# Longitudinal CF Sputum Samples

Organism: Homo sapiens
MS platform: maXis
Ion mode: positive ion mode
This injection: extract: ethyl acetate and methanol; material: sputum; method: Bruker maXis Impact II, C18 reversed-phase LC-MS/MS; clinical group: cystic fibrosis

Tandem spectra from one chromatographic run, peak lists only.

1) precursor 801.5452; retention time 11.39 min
strong (>30%): 184.072 801.551
medium (5-30%): 138.984 185.076 195.026 237.189 521.309 522.301 618.515
weak (<5%): 283.996 338.287 395.328 429.351 497.260 620.486 739.503 761.537 787.537

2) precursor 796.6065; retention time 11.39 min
strong (>30%): 184.074
medium (5-30%): 337.272 600.494 617.513 756.485
weak (<5%): 173.133 185.075 263.234 336.257 338.273 341.304 410.302 599.497 654.539 655.546 736.536 793.588 794.614

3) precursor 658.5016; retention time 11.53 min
strong (>30%): 658.500
medium (5-30%): 126.079 150.128 227.097 309.159 317.212 318.205 353.195 409.210 425.193 427.188 434.249 494.437 546.377 547.369 655.503 656.375 656.489

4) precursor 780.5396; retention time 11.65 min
strong (>30%): 146.980 184.071 597.470 721.462 780.539
medium (5-30%): 208.001 361.261 477.218 575.492 576.489 577.508 598.485 599.489 722.464 723.485 730.000 756.529 777.569

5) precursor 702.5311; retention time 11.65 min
strong (>30%): 184.070 339.283
medium (5-30%): 104.108 137.093 155.011 256.102 279.265 284.286 337.267 340.285 349.234 364.250 390.273 445.203 459.302 561.500 563.533 699.521

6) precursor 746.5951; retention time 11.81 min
strong (>30%): 184.073
medium (5-30%): 133.104 300.284 385.265 457.235 549.539 566.546 584.561 585.549 604.518 605.557 707.490 709.371
weak (<5%): 171.127 185.125 253.096 477.226 504.337

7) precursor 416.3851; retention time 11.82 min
strong (>30%): 416.384
medium (5-30%): 107.074 108.086 135.119 150.092 192.144

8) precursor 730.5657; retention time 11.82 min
strong (>30%): 184.072
medium (5-30%): 95.090 123.118 145.099 152.063 266.248 273.118 307.306 308.303 337.267 337.292 339.282 364.264 390.273 392.290 488.333 585.535 587.534

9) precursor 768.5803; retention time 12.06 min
strong (>30%): 184.074
medium (5-30%): 104.109 125.001 136.125 146.985 164.007 564.543 585.521 627.526 709.509 710.512 711.513 727.461 766.566 768.580
weak (<5%): 111.081 185.075 629.528

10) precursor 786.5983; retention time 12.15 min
strong (>30%): 184.074
medium (5-30%): 146.983 783.576
weak (<5%): 145.999 185.076 337.273 470.271 597.457 600.506 603.541 649.536 723.490 724.510 777.597 784.581 786.596

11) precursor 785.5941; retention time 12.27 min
strong (>30%): 184.076
medium (5-30%): 146.982 185.076 578.525 724.507 782.573 785.594
weak (<5%): 164.009 208.002 310.180 361.278 490.369 599.504 647.509 653.576 722.482 729.473 783.559

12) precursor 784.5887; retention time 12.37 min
strong (>30%): 184.075
medium (5-30%): 575.502 599.500 723.495 724.493 780.550 781.559 784.592
weak (<5%): 90.979 121.103 237.106 295.148 334.279 337.292 597.500 680.398 781.482 782.568

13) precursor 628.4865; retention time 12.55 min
strong (>30%): 560.503 561.502
medium (5-30%): 117.074 133.105 181.093 195.101 219.167 249.112 264.270 283.116 283.266 295.150 323.220 356.083 427.209 536.287 560.567 562.503

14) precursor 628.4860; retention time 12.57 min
strong (>30%): 560.498 561.503
medium (5-30%): 113.020 133.120 179.075 179.108 183.068 196.085 221.122 243.213 253.138 301.079 309.125 313.275 369.187 427.193 560.622 561.438

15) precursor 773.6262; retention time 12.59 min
strong (>30%): 184.075
medium (5-30%): 164.011 181.025 349.201 728.482 770.513
weak (<5%): 138.980 164.993 181.084 185.078 195.005 320.234 385.270 465.239 604.499 732.514 769.591 771.415

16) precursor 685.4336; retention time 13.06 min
strong (>30%): 685.431
medium (5-30%): 151.149 182.100 196.103 252.124 275.118 337.163 369.205 553.349 609.407
weak (<5%): 224.228 237.111 311.297 325.155 496.289 552.329 608.406 665.457

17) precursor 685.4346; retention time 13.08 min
strong (>30%): 685.432
medium (5-30%): 497.269
weak (<5%): 79.097 109.106 111.081 184.076 225.071 227.070 307.184 384.142 496.274 498.271 547.097 552.341 553.335 608.394 609.378 664.447

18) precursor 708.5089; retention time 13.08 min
strong (>30%): 184.072 495.268 551.327 552.332 607.386 663.451 664.452
medium (5-30%): 269.137 345.175 439.206 496.278 608.390 609.363 640.495 665.477 667.464 705.453 708.509

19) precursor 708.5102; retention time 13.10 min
strong (>30%): 184.073 495.264 551.325 552.333 607.386 608.394 663.456 664.468
medium (5-30%): 111.125 138.986 185.076 439.203 496.270 551.432 553.329 609.393 665.460 706.504

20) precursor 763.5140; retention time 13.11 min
strong (>30%): 101.074 184.073
medium (5-30%): 185.075 709.510 760.592
weak (<5%): 98.068 103.088 105.078 164.009 181.122 197.228 339.291 441.245 563.560 576.497 626.504 759.581 761.565

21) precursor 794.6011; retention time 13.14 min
strong (>30%): 184.076 605.547 735.525 794.599
medium (5-30%): 146.983 164.011 185.077 307.233 340.303 606.545 607.374 655.562 656.555 663.445 736.529 737.535 792.504 792.571

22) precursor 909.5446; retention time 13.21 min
strong (>30%): 283.018 909.539
medium (5-30%): 184.076 284.022 286.986 341.300 627.526 628.530 629.544 630.555 649.517 650.520 906.516 907.523
weak (<5%): 124.089 207.999 247.087 604.531

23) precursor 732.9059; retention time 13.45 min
strong (>30%): 184.073 339.287 589.547 732.909
medium (5-30%): 86.099 110.073 118.094 159.092 187.104 312.191 337.272 338.283 340.298 392.296 467.335 494.265 591.566 646.797

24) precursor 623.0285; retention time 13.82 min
strong (>30%): 477.988 540.001 623.033
medium (5-30%): 69.074 105.071 164.923 208.963 245.938 297.157 331.966 371.043 393.978 413.978 415.963 444.824 456.004 461.760 482.869

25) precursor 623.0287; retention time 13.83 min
strong (>30%): 393.971 455.984 475.989 540.000 558.017 623.025
medium (5-30%): 116.995 125.994 262.916 287.978 334.947 337.098 351.960 374.018 389.890 400.351 477.985 602.034
